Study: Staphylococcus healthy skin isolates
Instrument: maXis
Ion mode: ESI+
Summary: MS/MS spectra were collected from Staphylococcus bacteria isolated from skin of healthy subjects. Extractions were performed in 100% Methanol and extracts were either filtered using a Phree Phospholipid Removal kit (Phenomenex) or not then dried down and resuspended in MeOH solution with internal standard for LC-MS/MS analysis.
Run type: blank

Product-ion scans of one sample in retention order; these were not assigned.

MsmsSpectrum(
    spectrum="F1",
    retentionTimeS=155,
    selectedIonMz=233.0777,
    masses=[170.9087, 176.0613, 178.1292, 207.0410, 214.9086, 233.0795],
    heights=[8, 9, 2, 6, 7, 100]
)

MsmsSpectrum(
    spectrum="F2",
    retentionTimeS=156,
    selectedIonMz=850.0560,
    masses=[108.0418, 221.9480, 229.9267, 245.9310, 377.1193, 381.9458, 564.0095, 675.9608, 675.9998, 807.9849, 808.9617, 809.0228, 810.0065, 850.0593],
    heights=[11, 11, 11, 11, 10, 12, 10, 15, 21, 100, 14, 32, 11, 28]
)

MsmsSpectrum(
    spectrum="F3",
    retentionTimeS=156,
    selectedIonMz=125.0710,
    masses=[84.9602, 97.6384, 102.9678, 125.0697],
    heights=[19, 4, 18, 100]
)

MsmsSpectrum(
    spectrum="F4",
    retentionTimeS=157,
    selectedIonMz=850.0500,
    masses=[149.9483, 157.0479, 212.9241, 247.9099, 307.9749, 357.9348, 411.9384, 432.9783, 521.9594, 626.8831, 675.9846, 808.0027, 808.9968, 850.0615],
    heights=[19, 14, 17, 12, 13, 15, 12, 14, 15, 18, 17, 100, 41, 46]
)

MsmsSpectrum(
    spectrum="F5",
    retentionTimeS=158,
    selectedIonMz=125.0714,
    masses=[84.9631, 102.9696, 125.0695],
    heights=[14, 9, 100]
)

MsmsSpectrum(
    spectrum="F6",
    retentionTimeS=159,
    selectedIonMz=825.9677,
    masses=[228.9167, 245.8936, 267.9947, 286.8779, 326.8320, 358.8885, 359.8798, 449.8468, 466.6868, 466.9075, 563.9542, 581.9188, 693.9594, 825.9590],
    heights=[22, 33, 22, 23, 30, 39, 28, 20, 20, 27, 21, 25, 45, 100]
)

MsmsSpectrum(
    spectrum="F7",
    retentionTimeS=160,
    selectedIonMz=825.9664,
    masses=[197.1314, 230.1051, 233.1284, 245.8967, 263.8966, 265.9005, 299.9247, 316.9902, 357.9088, 438.8686, 525.2887, 561.9152, 693.8609, 825.9729],
    heights=[9, 10, 11, 9, 14, 9, 8, 9, 10, 9, 9, 20, 11, 100]
)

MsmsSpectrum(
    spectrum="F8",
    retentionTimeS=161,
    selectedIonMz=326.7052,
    masses=[93.0122, 111.1125, 156.9225, 197.1242, 209.1148, 213.1592, 227.1071, 233.0975, 235.1590, 244.0802, 244.1287, 245.1351, 288.0305, 303.0543],
    heights=[17, 17, 11, 12, 18, 20, 17, 11, 18, 15, 100, 26, 11, 13]
)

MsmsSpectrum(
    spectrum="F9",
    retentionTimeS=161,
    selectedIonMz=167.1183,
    masses=[84.9596, 120.0828, 123.0921],
    heights=[100, 37, 41]
)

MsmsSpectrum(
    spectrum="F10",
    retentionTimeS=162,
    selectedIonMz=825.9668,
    masses=[233.1272, 245.8856, 263.8959, 299.8885, 325.9458, 336.8776, 355.9226, 420.7052, 449.9371, 469.9387, 532.9135, 693.8570, 693.9421, 825.9661],
    heights=[14, 24, 12, 17, 14, 13, 15, 13, 13, 14, 14, 16, 13, 100]
)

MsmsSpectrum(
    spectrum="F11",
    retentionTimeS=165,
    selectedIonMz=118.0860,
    masses=[117.0741, 118.0872, 118.1244, 118.1832],
    heights=[10, 100, 19, 4]
)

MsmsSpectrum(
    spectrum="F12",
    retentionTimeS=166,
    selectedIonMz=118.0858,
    masses=[76.9336, 118.0872],
    heights=[10, 100]
)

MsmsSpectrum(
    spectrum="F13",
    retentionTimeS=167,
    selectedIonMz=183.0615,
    masses=[97.9641, 98.9696, 115.9392, 127.9461, 141.9602, 153.9626, 155.9721, 159.9680, 165.0973, 177.8758, 177.9960, 183.0614],
    heights=[22, 13, 20, 13, 34, 18, 11, 65, 27, 4, 12, 100]
)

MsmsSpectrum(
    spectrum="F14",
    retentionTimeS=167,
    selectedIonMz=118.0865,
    masses=[118.0623, 118.0829, 118.1241],
    heights=[26, 100, 13]
)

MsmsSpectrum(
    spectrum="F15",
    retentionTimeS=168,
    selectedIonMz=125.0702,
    masses=[124.0898, 125.0707],
    heights=[26, 100]
)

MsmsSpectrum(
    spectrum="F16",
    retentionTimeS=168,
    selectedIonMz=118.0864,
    masses=[107.9463, 118.0863],
    heights=[7, 100]
)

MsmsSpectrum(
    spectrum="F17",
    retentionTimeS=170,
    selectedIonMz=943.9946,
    masses=[86.0986, 208.9740, 281.8960, 289.1221, 415.2333, 419.0952, 460.9990, 513.0259, 520.8292, 616.7787, 712.6647, 749.1776, 835.0106, 943.9934],
    heights=[20, 18, 18, 15, 26, 16, 15, 17, 14, 14, 16, 19, 14, 100]
)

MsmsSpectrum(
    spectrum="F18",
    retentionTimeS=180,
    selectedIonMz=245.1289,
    masses=[169.0204, 213.9783, 217.1344, 229.1386, 245.1319],
    heights=[22, 19, 22, 5, 100]
)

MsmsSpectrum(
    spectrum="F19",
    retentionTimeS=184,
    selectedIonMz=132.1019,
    masses=[86.0951, 132.1026],
    heights=[39, 100]
)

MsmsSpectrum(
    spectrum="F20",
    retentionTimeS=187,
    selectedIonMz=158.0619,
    masses=[91.0218, 100.0626, 125.0023, 135.0488, 146.9636, 158.0600],
    heights=[4, 21, 26, 17, 23, 100]
)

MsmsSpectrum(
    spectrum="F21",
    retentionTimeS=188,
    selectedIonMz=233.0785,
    masses=[217.1458, 233.0778],
    heights=[22, 100]
)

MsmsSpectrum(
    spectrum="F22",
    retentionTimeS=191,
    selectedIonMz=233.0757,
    masses=[98.9712, 130.0655, 174.9987, 221.0227, 233.0776],
    heights=[13, 26, 5, 14, 100]
)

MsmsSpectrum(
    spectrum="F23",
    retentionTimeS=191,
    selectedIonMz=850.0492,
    masses=[154.9988, 219.1105, 235.1052, 297.9258, 359.9484, 413.2720, 563.9511, 564.0012, 653.9239, 676.0181, 787.9718, 807.8134, 808.0092, 808.9643],
    heights=[10, 9, 10, 10, 10, 11, 10, 11, 10, 12, 9, 9, 100, 12]
)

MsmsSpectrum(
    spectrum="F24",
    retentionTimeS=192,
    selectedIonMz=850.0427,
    masses=[227.9137, 248.9277, 304.9187, 340.9298, 342.0464, 492.7596, 583.9609, 643.9481, 675.9736, 711.5056, 741.7614, 807.7815, 808.0074, 809.0219],
    heights=[12, 9, 10, 10, 11, 10, 13, 10, 25, 12, 11, 12, 100, 33]
)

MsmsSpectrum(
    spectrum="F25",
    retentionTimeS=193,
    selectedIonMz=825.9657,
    masses=[227.0002, 234.0773, 245.8844, 265.8735, 273.9175, 326.7763, 339.9050, 357.8717, 364.1962, 430.2570, 496.6524, 512.9279, 581.9191, 825.9612],
    heights=[16, 17, 22, 18, 19, 17, 16, 17, 16, 18, 17, 17, 17, 100]
)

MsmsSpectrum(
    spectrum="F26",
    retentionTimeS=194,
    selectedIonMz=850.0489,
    masses=[219.1034, 246.9996, 293.8976, 298.9345, 319.9358, 359.9582, 436.9222, 563.9884, 675.9602, 676.0056, 807.9048, 808.0052, 809.0007, 850.0573],
    heights=[15, 15, 19, 17, 20, 13, 14, 14, 20, 23, 31, 100, 25, 38]
)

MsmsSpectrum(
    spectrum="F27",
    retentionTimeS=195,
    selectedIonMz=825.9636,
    masses=[191.9504, 243.8955, 249.0099, 261.9021, 337.8991, 367.0089, 413.7956, 469.9190, 471.9001, 478.0925, 675.9935, 821.9999, 823.0197, 825.9659],
    heights=[20, 54, 22, 22, 22, 22, 24, 40, 23, 21, 19, 21, 21, 100]
)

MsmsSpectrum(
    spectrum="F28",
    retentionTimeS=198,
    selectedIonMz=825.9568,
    masses=[219.1047, 233.0721, 248.9861, 251.0831, 261.1039, 265.8990, 326.0055, 337.1162, 337.9037, 360.8754, 467.8912, 693.9382, 711.9327, 825.9655],
    heights=[17, 13, 11, 10, 15, 14, 11, 12, 18, 11, 10, 23, 11, 100]
)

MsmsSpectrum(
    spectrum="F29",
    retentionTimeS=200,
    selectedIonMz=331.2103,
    masses=[81.0346, 102.0553, 128.0358, 198.1285, 228.9822, 244.1589, 265.2632, 271.0507, 307.0689, 309.0507, 313.1463, 329.1647, 329.1935, 331.2097],
    heights=[8, 8, 8, 8, 8, 8, 8, 8, 7, 6, 8, 5, 12, 100]
)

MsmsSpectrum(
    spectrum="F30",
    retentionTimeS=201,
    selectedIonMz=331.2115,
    masses=[230.1915, 269.1057, 271.0133, 278.7030, 326.8893, 329.1288, 329.2006, 331.2125],
    heights=[7, 25, 11, 8, 5, 29, 12, 100]
)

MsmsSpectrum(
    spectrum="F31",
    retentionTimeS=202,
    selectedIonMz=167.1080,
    masses=[108.0431, 124.0848, 131.0470, 143.9957, 150.1259, 162.0023],
    heights=[74, 100, 61, 77, 72, 67]
)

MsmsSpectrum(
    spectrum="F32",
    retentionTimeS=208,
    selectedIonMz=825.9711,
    masses=[244.1165, 262.8830, 266.8858, 308.8104, 348.9673, 370.9241, 431.8007, 469.9157, 581.9650, 693.9227, 693.9703, 694.9280, 805.9659, 824.0246],
    heights=[56, 69, 74, 64, 100, 64, 80, 63, 62, 65, 67, 63, 70, 60]
)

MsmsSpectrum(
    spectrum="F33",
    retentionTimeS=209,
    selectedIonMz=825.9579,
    masses=[200.9782, 203.0812, 247.8913, 260.8842, 261.1071, 262.8780, 263.8942, 269.0831, 430.0856, 487.2384, 583.9490, 592.8470, 694.1988, 825.9702],
    heights=[13, 18, 15, 17, 17, 14, 17, 16, 12, 13, 13, 12, 16, 100]
)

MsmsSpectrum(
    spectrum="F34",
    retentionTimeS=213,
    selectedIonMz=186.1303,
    masses=[84.9634, 93.0385, 123.1130, 128.0686, 135.0922, 140.1121, 142.9972, 146.9685, 163.0835, 163.1142, 164.1147, 167.1459, 181.1328, 186.1272],
    heights=[19, 18, 11, 23, 16, 13, 14, 14, 14, 100, 37, 13, 34, 48]
)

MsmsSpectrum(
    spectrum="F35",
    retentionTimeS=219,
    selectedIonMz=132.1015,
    masses=[86.0945, 132.1022],
    heights=[21, 100]
)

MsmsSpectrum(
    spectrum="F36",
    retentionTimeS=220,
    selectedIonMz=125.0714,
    masses=[84.9577, 106.9432, 107.0566, 125.0701],
    heights=[25, 17, 20, 100]
)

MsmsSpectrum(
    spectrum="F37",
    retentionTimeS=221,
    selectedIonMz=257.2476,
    masses=[117.0921, 197.1382, 223.1627, 239.1193, 257.2506],
    heights=[12, 16, 9, 17, 100]
)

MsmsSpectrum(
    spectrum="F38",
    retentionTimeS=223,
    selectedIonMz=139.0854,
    masses=[82.9474, 116.9508, 120.0385, 121.0770, 122.0769, 139.0882],
    heights=[3, 6, 13, 20, 11, 100]
)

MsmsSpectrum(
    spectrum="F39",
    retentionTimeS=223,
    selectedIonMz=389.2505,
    masses=[130.0627, 149.0276, 167.0303, 195.1160, 277.1180, 286.9848, 347.9698, 383.0977, 389.2523],
    heights=[14, 26, 29, 14, 12, 14, 13, 19, 100]
)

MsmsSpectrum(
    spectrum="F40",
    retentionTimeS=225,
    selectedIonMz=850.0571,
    masses=[161.0322, 168.0403, 173.0216, 271.0968, 276.0460, 280.8032, 292.9155, 551.9920, 605.8727, 646.1535, 805.9700, 807.9857, 808.9896, 850.0596],
    heights=[16, 18, 17, 13, 12, 12, 13, 15, 12, 12, 13, 100, 38, 70]
)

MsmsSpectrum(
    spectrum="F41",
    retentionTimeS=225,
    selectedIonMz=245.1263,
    masses=[124.0863, 148.0921, 161.0970, 173.1113, 177.0134, 180.9824, 196.9541, 205.1020, 211.1190],
    heights=[98, 95, 97, 93, 100, 53, 21, 97, 32]
)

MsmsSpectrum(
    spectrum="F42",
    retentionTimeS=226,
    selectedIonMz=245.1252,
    masses=[105.0310, 124.0873, 147.1036, 185.0597, 193.1523, 204.0029, 228.9915, 229.0900, 245.1277],
    heights=[19, 16, 17, 14, 7, 15, 10, 9, 100]
)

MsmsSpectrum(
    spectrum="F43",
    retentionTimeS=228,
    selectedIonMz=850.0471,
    masses=[187.0721, 230.1154, 245.9286, 262.9166, 319.9499, 339.9361, 371.9612, 543.9783, 618.8784, 675.9664, 698.4041, 706.7780, 807.9973, 808.9852],
    heights=[12, 20, 13, 12, 16, 15, 14, 14, 13, 23, 13, 15, 100, 33]
)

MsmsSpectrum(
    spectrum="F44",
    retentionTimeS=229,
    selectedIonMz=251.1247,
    masses=[96.0906, 187.0828, 191.0474, 227.1013, 241.2824, 251.1245],
    heights=[15, 9, 14, 10, 5, 100]
)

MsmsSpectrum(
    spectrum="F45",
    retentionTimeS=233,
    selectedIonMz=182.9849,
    masses=[97.9517, 97.9683, 123.0813, 131.9700, 141.9595, 143.0907, 155.1144, 155.9738, 159.9074, 159.9366, 159.9683, 164.0720, 179.9827, 181.1028],
    heights=[17, 18, 17, 16, 38, 23, 20, 17, 19, 15, 100, 17, 17, 17]
)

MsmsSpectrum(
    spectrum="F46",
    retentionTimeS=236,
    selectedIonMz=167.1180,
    masses=[84.9558, 108.0334, 125.0216, 143.9942, 161.9917, 167.1165],
    heights=[27, 23, 14, 15, 21, 100]
)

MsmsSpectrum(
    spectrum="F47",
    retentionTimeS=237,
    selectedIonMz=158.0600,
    masses=[97.9961, 158.0571],
    heights=[8, 100]
)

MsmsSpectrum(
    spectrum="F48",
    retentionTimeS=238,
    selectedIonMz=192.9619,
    masses=[97.9945, 148.9702, 170.9801, 173.9601, 174.9517, 178.1168, 192.9653],
    heights=[9, 9, 20, 14, 30, 7, 100]
)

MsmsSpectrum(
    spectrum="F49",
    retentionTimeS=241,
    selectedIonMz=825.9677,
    masses=[185.1270, 239.0965, 245.8857, 246.8734, 266.8749, 357.8848, 425.0074, 469.9268, 536.7353, 555.0710, 565.9426, 629.1650, 695.3616, 825.9725],
    heights=[16, 12, 14, 12, 11, 14, 15, 23, 11, 13, 14, 12, 15, 100]
)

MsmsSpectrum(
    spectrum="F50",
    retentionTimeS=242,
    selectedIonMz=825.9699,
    masses=[243.8930, 245.8879, 288.8622, 347.8597, 353.9160, 383.1390, 385.9112, 472.8586, 581.9459, 582.9106, 583.9370, 643.9890, 654.9973, 693.9775],
    heights=[59, 100, 51, 62, 61, 49, 71, 48, 75, 52, 54, 75, 53, 63]
)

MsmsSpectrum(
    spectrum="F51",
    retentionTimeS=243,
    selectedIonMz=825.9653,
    masses=[228.0867, 238.9400, 284.9133, 319.9395, 328.9738, 348.7374, 452.0139, 471.9290, 578.9970, 582.9435, 583.9431, 629.0428, 693.9535, 825.9677],
    heights=[13, 13, 17, 21, 15, 15, 12, 11, 11, 15, 16, 13, 18, 100]
)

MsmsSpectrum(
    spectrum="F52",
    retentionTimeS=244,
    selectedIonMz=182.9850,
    masses=[97.9657, 98.1010, 112.9670, 114.9671, 131.9760, 141.9424, 141.9588, 150.0816, 159.9680],
    heights=[20, 23, 28, 5, 18, 25, 30, 21, 100]
)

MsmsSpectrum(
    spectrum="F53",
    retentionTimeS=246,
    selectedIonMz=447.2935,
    masses=[91.0526, 229.0126, 251.0581, 253.9429, 266.0438, 278.2016, 278.9829, 305.8657, 321.0912, 376.1476, 400.1073, 405.9932, 430.8394, 447.2942],
    heights=[31, 12, 18, 14, 19, 32, 39, 34, 12, 22, 15, 16, 14, 100]
)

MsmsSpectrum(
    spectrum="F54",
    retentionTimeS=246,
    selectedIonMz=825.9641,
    masses=[141.0773, 169.0910, 238.9556, 256.9478, 310.7508, 370.9531, 376.7650, 459.9016, 469.8875, 501.6995, 515.7881, 533.6620, 693.9370, 825.9725],
    heights=[20, 24, 16, 16, 18, 18, 16, 16, 17, 16, 19, 17, 18, 100]
)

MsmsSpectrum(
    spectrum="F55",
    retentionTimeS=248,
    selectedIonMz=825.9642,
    masses=[265.9014, 344.8980, 359.9215, 382.0132, 449.9106, 451.9465, 454.7950, 535.9708, 583.9315, 674.9244, 693.9556, 696.8732, 714.8260, 825.9714],
    heights=[16, 14, 11, 9, 13, 10, 8, 9, 13, 11, 17, 12, 8, 100]
)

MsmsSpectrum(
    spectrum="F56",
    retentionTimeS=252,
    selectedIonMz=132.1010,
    masses=[86.0957, 132.1010],
    heights=[42, 100]
)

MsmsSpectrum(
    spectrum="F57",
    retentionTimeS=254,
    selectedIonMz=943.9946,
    masses=[223.8266, 233.1258, 344.7372, 361.9182, 371.0695, 434.7462, 448.8145, 467.8987, 524.7985, 544.1078, 613.1755, 711.3269, 745.3430, 943.9880],
    heights=[14, 9, 12, 14, 14, 10, 17, 12, 10, 11, 11, 11, 12, 100]
)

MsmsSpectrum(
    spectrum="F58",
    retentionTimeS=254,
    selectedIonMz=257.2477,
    masses=[121.0846, 144.0957, 149.1287, 198.1927, 198.8876, 220.1955, 233.0255, 237.2282],
    heights=[91, 78, 100, 65, 78, 78, 62, 76]
)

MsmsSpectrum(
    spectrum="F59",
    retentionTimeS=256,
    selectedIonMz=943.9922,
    masses=[233.0595, 323.1592, 442.9948, 454.0185, 503.0197, 504.6110, 515.0511, 579.0719, 652.8165, 684.6079, 694.8480, 730.7606, 796.0974, 943.9865],
    heights=[21, 10, 14, 9, 13, 12, 10, 14, 14, 10, 12, 12, 11, 100]
)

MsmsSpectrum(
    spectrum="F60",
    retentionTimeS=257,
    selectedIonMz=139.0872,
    masses=[92.0579, 121.0805, 139.0834],
    heights=[7, 33, 100]
)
